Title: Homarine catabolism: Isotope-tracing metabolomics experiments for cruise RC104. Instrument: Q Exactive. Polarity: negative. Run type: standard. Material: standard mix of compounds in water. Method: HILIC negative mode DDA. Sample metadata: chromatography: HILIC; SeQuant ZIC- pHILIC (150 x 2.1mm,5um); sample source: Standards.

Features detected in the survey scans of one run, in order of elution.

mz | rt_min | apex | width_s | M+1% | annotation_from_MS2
107.035 | 5.74 | 4.1e5 | 9 | - |
91.029 | 5.74 | 2.5e5 | 11 | - |
132.056 | 5.74 | 1.9e5 | 11 | - |
146.965 | 5.74 | 1.8e5 | 31 | - |
145.051 | 5.74 | 1.5e5 | 10 | - |
214.081 | 5.74 | 1.3e5 | 9 | - |
120.055 | 5.74 | 9.3e4 | 9 | - |
148.051 | 5.74 | 8.6e4 | 9 | - |
133.051 | 5.74 | 7.9e4 | 9 | - |
134.035 | 5.74 | 7.6e4 | 11 | - |
121.051 | 5.74 | 7.4e4 | 9 | - |
370.974 | 5.77 | 1.4e5 | 15 | 9 |
61.017 | 5.81 | 9.8e4 | 12 | - |
212.094 | 5.85 | 1.1e5 | 54 | - |
145.051 | 5.91 | 1.6e5 | 8 | - |
132.056 | 5.93 | 2.1e5 | 6 | 8 |
187.999 | 5.93 | 1.9e5 | 29 | - |
96.976 | 5.93 | 7.7e4 | 258 | - |
250.995 | 5.95 | 7.8e4 | 38 | - |
166.017 | 6.00 | 4.0e6 | 29 | 4 |
61.016 | 6.00 | 8.6e4 | 5 | - |
61.001 | 6.04 | 1.4e5 | 14 | - |
141.000 | 6.04 | 8.6e4 | 40 | - |
410.087 | 6.08 | 2.2e5 | 22 | 15 |
136.039 | 6.12 | 1.3e5 | 25 | - |
214.081 | 6.19 | 1.6e5 | 31 | - |
61.001 | 6.21 | 1.5e5 | 15 | - |
61.016 | 6.21 | 7.9e4 | 9 | - |
61.017 | 6.23 | 9.0e4 | 15 | - |
124.050 | 6.26 | 3.0e5 | 29 | 7 | C5H6N3O-
111.019 | 6.27 | 1.8e6 | 31 | 4 |
120.056 | 6.27 | 1.0e5 | 10 | - |
214.081 | 6.30 | 1.4e5 | 14 | - |
306.058 | 6.34 | 6.4e5 | 32 | - |
265.044 | 6.36 | 1.0e5 | 31 | 13 |
61.995 | 6.39 | 1.7e6 | 5 | - |
243.062 | 6.39 | 6.8e5 | 31 | - |
214.081 | 6.47 | 1.5e5 | 24 | - |
107.035 | 6.51 | 4.2e5 | 8 | - |
121.051 | 6.51 | 8.2e4 | 8 | - |
126.904 | 6.51 | 8.0e4 | 6 | - |
134.046 | 6.51 | 7.1e4 | 6 | - |
61.017 | 6.54 | 8.6e4 | 7 | - |
61.987 | 6.58 | 1.8e6 | 18 | - |
61.001 | 6.68 | 1.1e5 | 8 | - |
61.995 | 6.71 | 1.4e6 | 4 | - |
61.995 | 6.84 | 1.5e6 | 5 | - |
61.017 | 6.88 | 1.0e5 | 10 | - |
105.988 | 6.88 | 7.5e4 | 13 | - |
135.030 | 6.93 | 1.1e6 | 24 | 6 |
197.005 | 6.93 | 8.3e4 | 30 | - |
90.970 | 6.94 | 1.1e5 | 30 | - |
220.008 | 6.94 | 9.3e4 | 20 | - |
157.012 | 6.97 | 2.6e5 | 26 | 12 |
92.024 | 6.99 | 1.5e5 | 36 | - |
121.051 | 6.99 | 9.4e4 | 11 | - |
74.992 | 6.99 | 9.0e4 | 32 | - |
61.987 | 7.01 | 2.5e6 | 23 | - |
107.035 | 7.01 | 4.0e5 | 16 | 5 |
132.056 | 7.01 | 2.5e5 | 16 | 9 |
145.051 | 7.01 | 1.4e5 | 16 | 11 |
61.001 | 7.01 | 1.4e5 | 5 | - |
123.055 | 7.01 | 8.7e4 | 28 | - |
131.035 | 7.01 | 8.4e4 | 13 | - |
130.040 | 7.01 | 8.0e4 | 16 | - |
171.067 | 7.01 | 7.4e4 | 10 | - |
107.043 | 7.03 | 7.7e4 | 22 | - |
61.001 | 7.05 | 1.2e5 | 12 | - |
146.965 | 7.07 | 4.4e5 | 80 | - |
61.017 | 7.10 | 8.8e4 | 13 | - |
214.081 | 7.12 | 1.4e5 | 13 | - |
131.035 | 7.12 | 7.5e4 | 12 | - |
61.995 | 7.14 | 1.5e6 | 5 | - |
61.017 | 7.18 | 7.6e4 | 7 | - |
122.966 | 7.23 | 8.0e4 | 88 | - |
61.017 | 7.32 | 8.8e4 | 6 | - |
61.115 | 7.36 | 9.8e4 | 27 | - |
106.040 | 7.40 | 1.7e6 | 28 | - |
107.035 | 7.40 | 4.8e5 | 27 | - |
91.029 | 7.40 | 2.3e5 | 9 | - |
105.045 | 7.40 | 1.0e5 | 28 | - |
148.051 | 7.40 | 9.1e4 | 27 | - |
130.040 | 7.40 | 9.0e4 | 24 | - |
136.051 | 7.40 | 8.7e4 | 27 | - | C6H6N3O-
121.051 | 7.40 | 8.5e4 | 24 | - |
171.067 | 7.40 | 8.4e4 | 27 | - |
131.035 | 7.40 | 8.3e4 | 25 | - |
134.035 | 7.40 | 8.1e4 | 28 | - |
65.013 | 7.40 | 7.3e4 | 8 | - |
132.056 | 7.49 | 3.0e5 | 28 | - |
110.035 | 7.49 | 2.2e5 | 22 | - |
145.051 | 7.49 | 1.8e5 | 27 | 10 |
118.040 | 7.49 | 8.7e4 | 24 | - |
157.051 | 7.49 | 8.0e4 | 25 | - |
150.066 | 7.49 | 7.6e4 | 28 | - |
95.979 | 7.52 | 1.1e5 | 510 | - |
214.081 | 7.54 | 1.6e5 | 45 | - |
61.001 | 7.56 | 1.3e5 | 15 | - |
61.017 | 7.56 | 7.4e4 | 8 | - |
130.086 | 7.60 | 6.6e5 | 19 | 6 |
61.115 | 7.74 | 8.5e4 | 7 | - |
61.987 | 7.76 | 3.2e6 | 191 | - |
121.051 | 7.76 | 9.9e4 | 4 | - |
328.045 | 7.78 | 1.4e6 | 20 | 9 |
61.001 | 7.78 | 1.2e5 | 7 | - |
350.027 | 7.78 | 7.8e4 | 28 | - |
116.034 | 7.85 | 1.0e6 | 19 | 4 |
74.023 | 7.87 | 1.2e5 | 18 | - |
131.035 | 7.94 | 7.9e4 | 8 | - |
107.035 | 7.96 | 4.6e5 | 20 | - |
145.051 | 7.96 | 1.9e5 | 12 | - |
61.017 | 7.96 | 7.5e4 | 14 | - |
163.062 | 7.96 | 7.3e4 | 7 | - |
266.089 | 8.05 | 1.5e6 | 21 | 11 | 2'-Deoxyguanosine, C10H13N5O4 [M-H]-
61.001 | 8.05 | 9.4e4 | 6 | - |
121.049 | 8.09 | 5.4e5 | 19 | 4 |
124.990 | 8.11 | 4.1e6 | 18 | 2 |
209.968 | 8.11 | 1.4e5 | 16 | - |
61.001 | 8.11 | 1.3e5 | 6 | - |
94.979 | 8.13 | 2.3e6 | 574 | - |
122.024 | 8.18 | 1.2e5 | 38 | - |
214.081 | 8.25 | 1.3e5 | 8 | - |
96.976 | 8.27 | 7.3e4 | 43 | - |
292.104 | 8.32 | 5.6e5 | 40 | 11 | C11H18NO8-
61.001 | 8.32 | 1.3e5 | 8 | - |
89.023 | 8.34 | 1.8e5 | 33 | - |
61.017 | 8.34 | 8.3e4 | 14 | - |
171.067 | 8.41 | 7.2e4 | 7 | - |
172.957 | 8.43 | 7.6e4 | 62 | - |
61.001 | 8.58 | 1.4e5 | 7 | - |
214.081 | 8.58 | 1.4e5 | 29 | - |
110.035 | 8.61 | 9.9e4 | 26 | - |
141.000 | 8.63 | 7.9e4 | 98 | - |
242.078 | 8.68 | 8.6e5 | 17 | 9 |
283.078 | 8.68 | 4.7e5 | 29 | - |
101.023 | 8.68 | 1.0e5 | 56 | - |
61.001 | 8.72 | 1.2e5 | 10 | - |
214.081 | 8.79 | 1.3e5 | 16 | - |
90.970 | 8.83 | 4.0e5 | 74 | - |
150.041 | 8.86 | 5.4e5 | 16 | 5 |
180.957 | 8.97 | 1.0e5 | 71 | - |
107.035 | 9.04 | 4.3e5 | 16 | - |
145.051 | 9.04 | 1.6e5 | 20 | - |
131.035 | 9.04 | 1.1e5 | 14 | - |
105.045 | 9.04 | 1.1e5 | 33 | - |
148.051 | 9.04 | 9.0e4 | 16 | - |
130.040 | 9.04 | 8.8e4 | 20 | - |
61.995 | 9.06 | 1.5e6 | 6 | - |
148.961 | 9.09 | 7.7e4 | 52 | - |
140.964 | 9.11 | 1.7e5 | 184 | - |
80.916 | 9.11 | 1.1e5 | 14 | - |
78.918 | 9.11 | 8.0e4 | 14 | - |
61.017 | 9.13 | 9.3e4 | 11 | - |
61.995 | 9.17 | 1.5e6 | 5 | - |
132.983 | 9.17 | 1.9e5 | 42 | - |
96.976 | 9.22 | 7.5e4 | 23 | - |
61.000 | 9.29 | 1.1e5 | 6 | - |
138.022 | 9.31 | 1.6e6 | 17 | 3 |
109.039 | 9.34 | 4.9e5 | 6 | - |
83.024 | 9.34 | 4.1e5 | 6 | - |
132.056 | 9.34 | 2.7e5 | 7 | - |
92.024 | 9.34 | 1.4e5 | 6 | - |
120.056 | 9.34 | 1.2e5 | 7 | - |
136.051 | 9.34 | 1.1e5 | 6 | - |
130.040 | 9.34 | 1.0e5 | 11 | - |
118.040 | 9.34 | 9.1e4 | 6 | - |
163.062 | 9.34 | 8.6e4 | 15 | - |
121.051 | 9.34 | 8.6e4 | 6 | - |
68.013 | 9.34 | 8.3e4 | 6 | - |
155.001 | 9.36 | 2.7e6 | 16 | 3 |
61.001 | 9.36 | 1.3e5 | 7 | - |
214.081 | 9.38 | 1.5e5 | 18 | 13 |
132.983 | 9.40 | 1.9e5 | 6 | - |
61.001 | 9.40 | 1.3e5 | 10 | - |
293.114 | 9.49 | 1.0e6 | 16 | 15 |
61.017 | 9.49 | 8.3e4 | 5 | - |
282.084 | 9.58 | 7.4e5 | 17 | 10 | Guanosine, C10H13N5O5 [M-H]-
61.016 | 9.58 | 7.6e4 | 5 | - |
132.983 | 9.60 | 2.4e5 | 11 | - |
182.012 | 9.62 | 8.1e4 | 16 | - |
61.001 | 9.64 | 1.2e5 | 23 | - |
61.017 | 9.64 | 1.0e5 | 5 | - |
214.081 | 9.69 | 1.4e5 | 8 | - |
132.983 | 9.71 | 2.5e5 | 7 | - |
214.081 | 9.80 | 1.4e5 | 15 | - |
121.051 | 9.87 | 7.9e4 | 20 | - |
132.867 | 9.89 | 2.3e5 | 21 | - |
134.864 | 9.89 | 1.4e5 | 21 | - |
61.017 | 9.89 | 7.2e4 | 7 | - |
96.968 | 9.91 | 8.3e4 | 23 | - |
134.865 | 9.91 | 7.6e4 | 20 | - |
141.066 | 9.93 | 1.0e6 | 16 | 6 |
61.115 | 9.93 | 8.4e4 | 15 | - |
262.093 | 10.05 | 1.1e5 | 28 | - |
96.976 | 10.05 | 7.4e4 | 9 | - |
455.097 | 10.09 | 3.1e5 | 24 | 21 | flavin mononucleotide, C17H21N4O9P [M-H]-
784.150 | 10.09 | 1.7e5 | 22 | 36 |
82.029 | 10.09 | 1.3e5 | 39 | - |
391.571 | 10.14 | 9.9e4 | 23 | 40 |
61.001 | 10.21 | 1.5e5 | 22 | - |
